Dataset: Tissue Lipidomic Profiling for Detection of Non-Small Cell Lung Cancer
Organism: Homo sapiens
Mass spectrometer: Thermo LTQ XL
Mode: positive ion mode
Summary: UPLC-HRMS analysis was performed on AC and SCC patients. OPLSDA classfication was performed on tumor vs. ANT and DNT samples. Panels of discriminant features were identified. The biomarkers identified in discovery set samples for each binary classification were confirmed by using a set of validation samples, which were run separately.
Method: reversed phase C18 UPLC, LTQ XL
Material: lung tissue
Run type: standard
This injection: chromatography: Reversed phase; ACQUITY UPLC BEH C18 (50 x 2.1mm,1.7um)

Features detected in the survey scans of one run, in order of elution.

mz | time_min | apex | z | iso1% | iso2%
160.1322 | 12.81 | 1.6e3 | - | - | -
197.2565 | 12.81 | 1.6e3 | - | - | -
130.1214 | 12.81 | 9.9e2 | - | - | -
120.0433 | 12.83 | 1.6e4 | - | - | -
136.0607 | 12.83 | 1.6e4 | - | - | -
139.0577 | 12.83 | 4.4e3 | - | - | -
143.1166 | 12.83 | 2.2e3 | - | - | -
164.1439 | 12.83 | 2.0e3 | - | - | -
61.0644 | 12.83 | 1.7e3 | - | - | -
680.4774 | 12.83 | 1.3e3 | - | - | -
144.0795 | 12.83 | 1.2e3 | - | - | -
158.9627 | 12.85 | 5.3e3 | - | - | -
84.0825 | 12.85 | 2.9e3 | - | - | -
174.1280 | 12.85 | 2.0e3 | - | - | -
186.9800 | 12.85 | 1.2e3 | - | - | -
83.0735 | 12.85 | 9.4e2 | - | - | -
199.2479 | 12.87 | 4.9e3 | - | - | -
384.3364 | 12.87 | 4.1e3 | - | - | -
796.9851 | 12.87 | 3.2e3 | - | - | -
306.2404 | 12.87 | 2.2e3 | - | - | -
524.6375 | 12.87 | 1.3e3 | - | - | -
350.2643 | 12.87 | 1.3e3 | - | - | -
195.1221 | 12.89 | 2.6e4 | - | - | -
125.9849 | 12.89 | 3.5e3 | - | - | -
432.2395 | 12.89 | 2.0e3 | - | - | -
169.0958 | 12.89 | 1.7e3 | - | - | -
130.1590 | 12.89 | 1.7e3 | - | - | -
191.0760 | 12.89 | 1.5e3 | - | - | -
241.8298 | 12.89 | 1.5e3 | - | - | -
125.1062 | 12.89 | 1.4e3 | - | - | -
161.0284 | 12.89 | 1.3e3 | - | - | -
197.3316 | 12.90 | 7.8e3 | - | - | -
239.1494 | 12.90 | 2.5e3 | - | - | -
80.0236 | 12.90 | 2.2e3 | - | - | -
158.0799 | 12.90 | 1.3e3 | - | - | -
201.1107 | 12.90 | 1.1e3 | - | - | -
53.5545 | 12.90 | 1.0e3 | - | - | -
62.0591 | 12.92 | 1.6e3 | - | - | -
123.0905 | 12.94 | 2.3e4 | - | - | -
59.0482 | 12.94 | 1.9e4 | - | - | -
122.0799 | 12.94 | 2.0e3 | - | - | -
315.8571 | 12.94 | 1.7e3 | - | - | -
197.0255 | 12.94 | 1.4e3 | - | - | -
339.3452 | 12.94 | 1.3e3 | - | - | -
137.0457 | 12.94 | 1.3e3 | - | - | -
437.3467 | 12.96 | 3.8e3 | - | - | -
466.2208 | 12.96 | 2.3e3 | - | - | -
172.1331 | 12.96 | 1.9e3 | - | - | -
190.1060 | 12.96 | 1.6e3 | - | - | -
289.2255 | 12.96 | 1.6e3 | - | - | -
139.1220 | 12.96 | 1.5e3 | - | - | -
60.4571 | 12.96 | 1.3e3 | - | - | -
228.1966 | 12.97 | 3.3e3 | - | - | -
429.9162 | 12.97 | 2.9e3 | - | - | -
967.3026 | 12.97 | 2.3e3 | - | - | -
176.1068 | 12.97 | 2.2e3 | - | - | -
146.1162 | 12.97 | 1.8e3 | - | - | -
204.1217 | 12.97 | 1.8e3 | - | - | -
138.0569 | 12.97 | 1.7e3 | - | - | -
197.2557 | 12.97 | 1.7e3 | - | - | -
283.6386 | 12.97 | 1.6e3 | - | - | -
61.0387 | 12.99 | 6.0e3 | - | - | -
280.1634 | 12.99 | 5.6e3 | - | - | -
88.5543 | 12.99 | 1.9e3 | - | - | -
95.0593 | 12.99 | 1.5e3 | - | - | -
111.0541 | 12.99 | 1.4e3 | - | - | -
275.2757 | 12.99 | 1.4e3 | - | - | -
167.0134 | 13.01 | 3.2e3 | - | - | -
125.0698 | 13.01 | 2.3e3 | - | - | -
178.1230 | 13.01 | 2.2e3 | - | - | -
152.0710 | 13.01 | 2.1e3 | - | - | -
130.0864 | 13.01 | 1.6e3 | - | - | -
53.9917 | 13.01 | 1.2e3 | - | - | -
237.0921 | 13.03 | 3.0e3 | - | - | -
383.3961 | 13.03 | 1.9e3 | - | - | -
226.9497 | 13.03 | 1.8e3 | - | - | -
141.1012 | 13.03 | 1.7e3 | - | - | -
236.1110 | 13.03 | 1.7e3 | - | - | -
197.4165 | 13.03 | 1.7e3 | - | - | -
88.0746 | 13.04 | 3.5e4 | - | - | -
90.0539 | 13.04 | 1.6e4 | - | - | -
79.9886 | 13.04 | 6.6e3 | - | - | -
114.0902 | 13.04 | 4.3e3 | - | - | -
315.8498 | 13.04 | 1.9e3 | - | - | -
360.3594 | 13.04 | 1.8e3 | - | - | -
65.0181 | 13.04 | 1.4e3 | - | - | -
282.9271 | 13.04 | 1.4e3 | - | - | -
178.1578 | 13.04 | 1.3e3 | - | - | -
283.9301 | 13.04 | 1.2e3 | - | - | -
154.7688 | 13.04 | 1.2e3 | - | - | -
123.0542 | 13.06 | 7.6e3 | - | - | -
127.1217 | 13.06 | 5.5e3 | - | - | -
384.3335 | 13.06 | 3.8e3 | - | - | -
388.3902 | 13.06 | 2.8e3 | - | - | -
338.3239 | 13.06 | 2.2e3 | - | - | -
279.1513 | 13.06 | 2.0e3 | - | - | -
191.0708 | 13.06 | 1.9e3 | - | - | -
88.5551 | 13.06 | 1.8e3 | - | - | -
149.0219 | 13.06 | 1.7e3 | - | - | -
213.1514 | 13.06 | 1.3e3 | - | - | -
339.3345 | 13.06 | 1.2e3 | - | - | -
199.1964 | 13.06 | 1.2e3 | - | - | -
53.9836 | 13.06 | 1.0e3 | - | - | -
120.0433 | 13.08 | 2.1e4 | - | - | -
116.1422 | 13.08 | 1.7e4 | - | - | -
143.1165 | 13.08 | 2.2e3 | - | - | -
139.0489 | 13.08 | 1.9e3 | - | - | -
96.0796 | 13.08 | 1.7e3 | - | - | -
143.1534 | 13.08 | 1.4e3 | - | - | -
59.0595 | 13.10 | 5.7e4 | - | - | -
61.0639 | 13.10 | 5.7e4 | - | - | -
197.3290 | 13.10 | 7.7e3 | - | - | -
197.1288 | 13.10 | 2.6e3 | - | - | -
967.2802 | 13.10 | 2.6e3 | - | - | -
255.1935 | 13.10 | 1.5e3 | - | - | -
142.0851 | 13.10 | 1.2e3 | - | - | -
59.0482 | 13.11 | 1.6e4 | - | - | -
166.1059 | 13.11 | 3.0e3 | - | - | -
708.5062 | 13.11 | 2.5e3 | 1 | 46 | -
159.1115 | 13.11 | 1.9e3 | - | - | -
234.1319 | 13.11 | 1.9e3 | - | - | -
144.0643 | 13.11 | 1.7e3 | - | - | -
238.0490 | 13.11 | 1.5e3 | - | - | -
338.3309 | 13.13 | 4.5e3 | - | - | -
241.8227 | 13.13 | 1.8e3 | - | - | -
565.5681 | 13.13 | 1.7e3 | - | - | -
166.0868 | 13.13 | 1.7e3 | - | - | -
197.4103 | 13.13 | 1.3e3 | - | - | -
117.1374 | 13.13 | 1.1e3 | - | - | -
124.0955 | 13.13 | 1.1e3 | - | - | -
151.0954 | 13.15 | 2.8e4 | - | - | -
256.1759 | 13.15 | 5.1e3 | - | - | -
161.1060 | 13.15 | 2.7e3 | - | - | -
329.2888 | 13.15 | 2.5e3 | - | - | -
244.1912 | 13.15 | 2.3e3 | - | - | -
330.3379 | 13.15 | 2.2e3 | - | - | -
610.6183 | 13.15 | 2.0e3 | - | - | -
117.1010 | 13.15 | 2.0e3 | - | - | -
288.9201 | 13.15 | 1.7e3 | - | - | -
241.8197 | 13.15 | 1.6e3 | - | - | -
142.9373 | 13.15 | 1.5e3 | - | - | -
967.2733 | 13.17 | 2.7e3 | - | - | -
135.0017 | 13.17 | 2.6e3 | - | - | -
139.1218 | 13.17 | 2.1e3 | - | - | -
315.8470 | 13.17 | 1.7e3 | - | - | -
174.1112 | 13.17 | 1.4e3 | - | - | -
170.1163 | 13.17 | 1.1e3 | - | - | -
61.0639 | 13.18 | 5.8e4 | - | - | -
197.3337 | 13.18 | 7.5e3 | - | - | -
401.3705 | 13.18 | 2.4e3 | - | - | -
143.0804 | 13.18 | 1.8e3 | - | - | -
132.0020 | 13.18 | 1.7e3 | - | - | -
328.2619 | 13.18 | 1.6e3 | - | - | -
289.2254 | 13.18 | 1.4e3 | - | - | -
191.0687 | 13.18 | 1.4e3 | - | - | -
247.1663 | 13.18 | 1.1e3 | - | - | -
90.9756 | 13.20 | 2.1e4 | - | - | -
199.2548 | 13.20 | 2.8e3 | - | - | -
619.0564 | 13.20 | 2.2e3 | - | - | -
177.1009 | 13.20 | 2.2e3 | - | - | -
186.1473 | 13.20 | 1.9e3 | - | - | -
122.0802 | 13.20 | 1.8e3 | - | - | -
272.2201 | 13.20 | 1.6e3 | - | - | -
118.0852 | 13.22 | 5.4e4 | 1 | 2 | -
179.0898 | 13.22 | 2.4e3 | - | - | -
125.9856 | 13.22 | 2.2e3 | - | - | -
190.1231 | 13.22 | 1.8e3 | - | - | -
60.4545 | 13.22 | 1.5e3 | - | - | -
182.9835 | 13.22 | 1.4e3 | - | - | -
218.2099 | 13.22 | 1.2e3 | - | - | -
208.1320 | 13.22 | 9.9e2 | - | - | -
59.0595 | 13.24 | 5.3e4 | - | - | -
102.0885 | 13.24 | 2.9e3 | - | - | -
565.5605 | 13.24 | 2.6e3 | - | - | -
88.5552 | 13.24 | 2.0e3 | - | - | -
204.1214 | 13.24 | 1.4e3 | - | - | -
116.1056 | 13.24 | 1.4e3 | - | - | -
161.0696 | 13.25 | 6.2e3 | - | - | -
384.3538 | 13.25 | 4.0e3 | - | - | -
205.0731 | 13.25 | 2.3e3 | - | - | -
384.3581 | 13.25 | 2.2e3 | - | - | -
302.3035 | 13.25 | 2.1e3 | - | - | -
246.2412 | 13.25 | 1.4e3 | - | - | -
373.3437 | 13.27 | 1.1e4 | - | - | -
199.2488 | 13.27 | 5.7e3 | - | - | -
128.0693 | 13.27 | 4.2e3 | - | - | -
174.1275 | 13.27 | 1.8e3 | - | - | -
522.5927 | 13.27 | 1.5e3 | - | - | -
147.0539 | 13.27 | 1.5e3 | - | - | -
53.5533 | 13.27 | 1.4e3 | - | - | -
88.0746 | 13.31 | 3.5e4 | - | - | -
197.3348 | 13.31 | 7.0e3 | - | - | -
76.0383 | 13.31 | 5.1e3 | - | - | -
384.3348 | 13.31 | 4.1e3 | - | - | -
329.2893 | 13.31 | 3.4e3 | - | - | -
383.3977 | 13.31 | 2.6e3 | - | - | -
708.5043 | 13.31 | 2.5e3 | - | - | -
228.1968 | 13.31 | 2.3e3 | - | - | -
118.1214 | 13.31 | 2.2e3 | - | - | -
306.2410 | 13.31 | 1.9e3 | - | - | -
279.1510 | 13.31 | 1.7e3 | - | - | -
279.1660 | 13.31 | 1.7e3 | - | - | -
151.0341 | 13.31 | 1.3e3 | - | - | -
431.4122 | 13.32 | 2.9e3 | - | - | -
236.1111 | 13.32 | 1.9e3 | - | - | -
197.0256 | 13.32 | 1.5e3 | - | - | -
201.0071 | 13.32 | 1.3e3 | - | - | -
181.0957 | 13.32 | 1.1e3 | - | - | -
358.3689 | 13.34 | 3.4e3 | - | - | -
796.9783 | 13.34 | 3.1e3 | - | - | -
105.0415 | 13.34 | 3.1e3 | - | - | -
166.0864 | 13.34 | 2.8e3 | - | - | -
133.1040 | 13.34 | 2.6e3 | - | - | -
161.0708 | 13.34 | 2.1e3 | - | - | -
356.3168 | 13.34 | 2.0e3 | - | - | -
191.0722 | 13.34 | 1.8e3 | - | - | -
104.1057 | 13.34 | 1.5e3 | - | - | -
172.1338 | 13.34 | 1.4e3 | - | - | -
755.4427 | 13.34 | 1.2e3 | - | - | -
120.0433 | 13.36 | 1.8e4 | - | - | -
180.0792 | 13.36 | 2.6e3 | - | - | -
429.3903 | 13.36 | 2.4e3 | - | - | -
388.3951 | 13.36 | 1.9e3 | - | - | -
143.1167 | 13.36 | 1.9e3 | - | - | -
170.0665 | 13.36 | 1.3e3 | - | - | -
59.0482 | 13.38 | 1.8e4 | - | - | -
967.2769 | 13.38 | 2.6e3 | - | - | -
325.2210 | 13.38 | 2.0e3 | - | - | -
205.1187 | 13.38 | 2.0e3 | - | - | -
127.0854 | 13.38 | 1.5e3 | - | - | -
199.2468 | 13.39 | 4.4e3 | - | - | -
158.9636 | 13.39 | 2.6e3 | - | - | -
356.3123 | 13.39 | 2.2e3 | - | - | -
1230.0304 | 13.39 | 1.9e3 | - | - | -
144.0644 | 13.39 | 1.4e3 | - | - | -
121.1189 | 13.41 | 3.4e3 | - | - | -
300.1994 | 13.41 | 2.7e3 | - | - | -
144.0794 | 13.41 | 1.2e3 | - | - | -
81.0160 | 13.43 | 5.7e3 | - | - | -
178.1577 | 13.43 | 1.9e3 | - | - | -
158.0797 | 13.43 | 1.7e3 | - | - | -
199.2589 | 13.43 | 1.7e3 | - | - | -
120.0389 | 13.43 | 1.2e3 | - | - | -
96.0466 | 13.45 | 8.6e3 | - | - | -
139.0574 | 13.45 | 3.7e3 | - | - | -
360.3595 | 13.45 | 2.4e3 | - | - | -
142.9373 | 13.45 | 2.3e3 | - | - | -
241.8181 | 13.45 | 1.9e3 | - | - | -
218.2099 | 13.45 | 1.6e3 | - | - | -
120.0445 | 13.45 | 1.5e3 | - | - | -
231.1150 | 13.45 | 1.3e3 | - | - | -
199.2015 | 13.45 | 1.1e3 | - | - | -
116.0694 | 13.46 | 6.9e3 | - | - | -
273.4880 | 13.46 | 4.8e3 | - | - | -
796.9933 | 13.46 | 3.6e3 | - | - | -
158.1168 | 13.46 | 1.7e3 | - | - | -
58.0642 | 13.46 | 1.4e3 | - | - | -
88.5555 | 13.46 | 1.4e3 | - | - | -
155.1166 | 13.46 | 1.2e3 | - | - | -
95.0593 | 13.46 | 1.2e3 | - | - | -
124.0951 | 13.48 | 1.6e3 | - | - | -
196.1246 | 13.48 | 1.4e3 | - | - | -
1142.2524 | 13.48 | 1.0e3 | - | - | -
88.0747 | 13.50 | 3.5e4 | - | - | -
212.1489 | 13.50 | 1.3e4 | - | - | -
112.0493 | 13.50 | 4.0e3 | - | - | -
386.3504 | 13.50 | 3.4e3 | - | - | -
187.1255 | 13.50 | 2.3e3 | - | - | -
172.1328 | 13.50 | 1.8e3 | - | - | -
148.0761 | 13.50 | 1.5e3 | - | - | -
54.0187 | 13.50 | 1.3e3 | - | - | -
151.0954 | 13.52 | 2.6e4 | - | - | -
104.0694 | 13.52 | 1.4e4 | - | - | -
144.9814 | 13.52 | 7.7e3 | - | - | -
167.0133 | 13.52 | 3.0e3 | - | - | -
237.0918 | 13.52 | 2.5e3 | - | - | -
302.3029 | 13.52 | 2.1e3 | - | - | -
135.0018 | 13.52 | 2.0e3 | - | - | -
241.8144 | 13.52 | 1.9e3 | - | - | -
315.8380 | 13.52 | 1.8e3 | - | - | -
191.0636 | 13.52 | 1.5e3 | - | - | -
283.8330 | 13.52 | 1.4e3 | - | - | -
53.5516 | 13.52 | 1.4e3 | - | - | -
143.1530 | 13.52 | 1.4e3 | - | - | -
371.3247 | 13.52 | 1.1e3 | - | - | -
199.2422 | 13.54 | 4.0e3 | - | - | -
370.2935 | 13.54 | 2.0e3 | - | - | -
177.1009 | 13.54 | 1.9e3 | - | - | -
90.0903 | 13.55 | 2.7e4 | - | - | -
384.3372 | 13.55 | 6.4e3 | - | - | -
429.8912 | 13.55 | 3.3e3 | - | - | -
146.1645 | 13.55 | 3.1e3 | - | - | -
967.2462 | 13.55 | 2.8e3 | - | - | -
158.0798 | 13.55 | 1.8e3 | - | - | -
196.1186 | 13.55 | 1.2e3 | - | - | -
759.2172 | 13.55 | 8.2e2 | - | - | -
199.2460 | 13.57 | 4.0e3 | - | - | -
174.1279 | 13.57 | 2.2e3 | - | - | -
384.3586 | 13.57 | 1.7e3 | - | - | -
709.5110 | 13.57 | 1.5e3 | - | - | -
139.0489 | 13.57 | 1.4e3 | - | - | -
283.4442 | 13.57 | 1.3e3 | - | - | -
118.0852 | 13.59 | 5.3e4 | - | - | -
197.3283 | 13.59 | 7.3e3 | - | - | -
197.1286 | 13.59 | 3.5e3 | - | - | -
122.0956 | 13.59 | 1.6e3 | - | - | -
206.0882 | 13.59 | 1.4e3 | - | - | -
177.0343 | 13.59 | 1.4e3 | - | - | -
203.2216 | 13.59 | 1.4e3 | - | - | -
171.1482 | 13.61 | 5.1e4 | - | - | -
98.0953 | 13.61 | 2.1e3 | - | - | -
271.2258 | 13.61 | 1.1e3 | - | - | -
199.2505 | 13.62 | 5.5e3 | - | - | -
328.2872 | 13.62 | 4.1e3 | - | - | -
158.9636 | 13.62 | 3.7e3 | - | - | -
121.1193 | 13.62 | 3.3e3 | - | - | -
796.9918 | 13.62 | 3.2e3 | - | - | -
218.1393 | 13.62 | 2.3e3 | - | - | -
139.1218 | 13.62 | 1.8e3 | - | - | -
59.0595 | 13.64 | 5.2e4 | - | - | -
186.0445 | 13.64 | 4.0e3 | - | - | -
112.0500 | 13.64 | 2.6e3 | - | - | -
619.0393 | 13.64 | 2.4e3 | - | - | -
210.1318 | 13.64 | 2.0e3 | - | - | -
88.5570 | 13.64 | 1.9e3 | - | - | -
141.1011 | 13.64 | 1.6e3 | - | - | -
146.9799 | 13.64 | 1.5e3 | - | - | -
213.1581 | 13.64 | 1.2e3 | - | - | -
88.0747 | 13.66 | 3.3e4 | - | - | -
146.9790 | 13.66 | 2.5e3 | - | - | -
199.2588 | 13.66 | 2.4e3 | - | - | -
386.3561 | 13.66 | 1.9e3 | - | - | -
246.2419 | 13.66 | 1.8e3 | - | - | -
160.0960 | 13.66 | 1.4e3 | - | - | -
187.1061 | 13.66 | 1.2e3 | - | - | -
96.0466 | 13.68 | 6.5e3 | - | - | -
326.2703 | 13.68 | 2.1e3 | - | - | -
216.1598 | 13.68 | 1.8e3 | - | - | -
170.0664 | 13.68 | 1.6e3 | - | - | -
121.1258 | 13.68 | 1.6e3 | - | - | -
168.1236 | 13.69 | 5.4e3 | - | - | -
196.1164 | 13.69 | 3.1e3 | - | - | -
234.1320 | 13.69 | 1.8e3 | - | - | -
114.0539 | 13.69 | 1.5e3 | - | - | -
197.3333 | 13.71 | 7.5e3 | - | - | -
374.3469 | 13.71 | 3.0e3 | - | - | -
228.1964 | 13.71 | 3.0e3 | - | - | -
152.9459 | 13.71 | 2.0e3 | - | - | -
88.0746 | 13.73 | 3.8e4 | - | - | -
240.1424 | 13.73 | 2.9e3 | - | - | -
318.2980 | 13.73 | 2.6e3 | - | - | -
157.1323 | 13.73 | 2.6e3 | - | - | -
125.0697 | 13.73 | 2.3e3 | - | - | -
193.9739 | 13.73 | 2.0e3 | - | - | -
104.1057 | 13.73 | 1.7e3 | - | - | -
98.0589 | 13.73 | 1.7e3 | - | - | -
141.1374 | 13.73 | 1.2e3 | - | - | -
324.2185 | 13.75 | 7.0e3 | - | - | -
550.6228 | 13.75 | 4.5e3 | 1 | 52 | -
237.0918 | 13.75 | 4.2e3 | - | - | -
250.1758 | 13.75 | 2.1e3 | - | - | -
197.2541 | 13.75 | 1.8e3 | - | - | -
431.4130 | 13.75 | 1.8e3 | - | - | -
371.3239 | 13.75 | 1.6e3 | - | - | -
74.0955 | 13.76 | 1.3e4 | - | - | -
176.1055 | 13.76 | 2.6e3 | - | - | -
466.2266 | 13.76 | 2.0e3 | - | - | -
190.1232 | 13.76 | 1.6e3 | - | - | -
191.0599 | 13.76 | 1.5e3 | - | - | -
201.1108 | 13.76 | 1.1e3 | - | - | -
99.0542 | 13.76 | 9.8e2 | - | - | -
967.2272 | 13.78 | 2.7e3 | - | - | -
101.0701 | 13.78 | 2.5e3 | - | - | -
197.3384 | 13.80 | 8.7e3 | - | - | -
338.3428 | 13.80 | 6.5e3 | - | - | -
199.2502 | 13.80 | 5.8e3 | - | - | -
796.9968 | 13.80 | 4.3e3 | - | - | -
429.8814 | 13.80 | 4.0e3 | - | - | -
214.0881 | 13.80 | 3.2e3 | - | - | -
135.0015 | 13.80 | 2.1e3 | - | - | -
132.0020 | 13.80 | 1.8e3 | - | - | -
241.8111 | 13.80 | 1.8e3 | - | - | -
282.9270 | 13.80 | 1.8e3 | - | - | -
163.1230 | 13.80 | 1.7e3 | - | - | -
125.9857 | 13.80 | 1.6e3 | - | - | -
315.8324 | 13.80 | 1.6e3 | - | - | -
231.1148 | 13.80 | 1.5e3 | - | - | -
206.0876 | 13.80 | 1.4e3 | - | - | -
432.3857 | 13.80 | 1.4e3 | - | - | -
144.1371 | 13.80 | 1.3e3 | - | - | -
120.0433 | 13.81 | 1.9e4 | - | - | -
338.3313 | 13.81 | 3.6e3 | - | - | -
95.0592 | 13.81 | 1.4e3 | - | - | -
174.1278 | 13.83 | 2.4e3 | - | - | -
98.0953 | 13.83 | 1.9e3 | - | - | -
619.0269 | 13.85 | 2.3e3 | - | - | -
286.2361 | 13.85 | 1.3e3 | - | - | -
205.0865 | 13.87 | 2.4e3 | - | - | -
177.0338 | 13.87 | 2.3e3 | - | - | -
120.0391 | 13.87 | 1.5e3 | - | - | -
